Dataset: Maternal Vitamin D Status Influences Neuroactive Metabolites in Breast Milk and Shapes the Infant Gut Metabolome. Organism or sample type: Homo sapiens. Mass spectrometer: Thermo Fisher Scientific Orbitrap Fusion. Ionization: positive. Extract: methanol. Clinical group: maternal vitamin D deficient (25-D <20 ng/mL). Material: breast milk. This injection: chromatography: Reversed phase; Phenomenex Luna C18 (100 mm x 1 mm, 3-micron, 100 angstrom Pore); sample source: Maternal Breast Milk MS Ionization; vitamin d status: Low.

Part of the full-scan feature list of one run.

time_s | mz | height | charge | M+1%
172 | 616.2070 | 2.9e4 | 1 | 36
172 | 346.5707 | 2.5e4 | 2 | 31
172 | 288.9664 | 2.3e4 | - | -
172 | 515.1260 | 1.5e4 | - | -
172 | 610.2251 | 6.5e4 | 1 | 23
172 | 277.1798 | 5.9e4 | - | -
172 | 345.5731 | 5.3e4 | 2 | 27
172 | 166.0724 | 5.2e4 | - | -
172 | 118.9426 | 5.1e4 | - | -
172 | 336.5866 | 3.3e4 | - | -
172 | 150.0444 | 2.0e4 | - | -
172 | 237.1336 | 1.6e4 | - | -
172 | 373.0982 | 1.5e4 | - | -
172 | 573.2070 | 1.3e4 | - | -
172 | 169.0514 | 1.3e4 | - | -
172 | 381.2480 | 1.1e4 | - | -
173 | 366.1395 | 2.3e4 | - | -
173 | 211.1693 | 1.5e4 | - | -
173 | 133.0496 | 1.5e4 | - | -
173 | 615.1531 | 3.8e4 | - | -
173 | 335.5675 | 3.1e4 | - | -
173 | 380.2535 | 1.2e4 | - | -
174 | 123.0553 | 9.5e4 | - | -
174 | 516.6310 | 2.4e4 | - | -
175 | 274.0921 | 4.8e4 | - | -
175 | 500.1783 | 2.3e4 | 2 | 54
175 | 363.2202 | 1.4e4 | - | -
175 | 292.1026 | 9.6e4 | 1 | 14
175 | 371.2922 | 2.2e4 | - | -
176 | 371.2634 | 2.0e4 | - | -
176 | 444.0510 | 1.7e4 | - | -
176 | 517.1323 | 1.1e4 | - | -
177 | 527.1376 | 4.9e4 | 2 | 40
177 | 526.6342 | 2.2e4 | - | -
177 | 219.1743 | 1.2e4 | - | -
178 | 528.1388 | 2.4e4 | 2 | 33
178 | 380.2534 | 1.2e4 | - | -
179 | 185.0305 | 1.9e4 | - | -
179 | 371.2929 | 3.0e4 | - | -
179 | 362.2426 | 1.2e4 | - | -
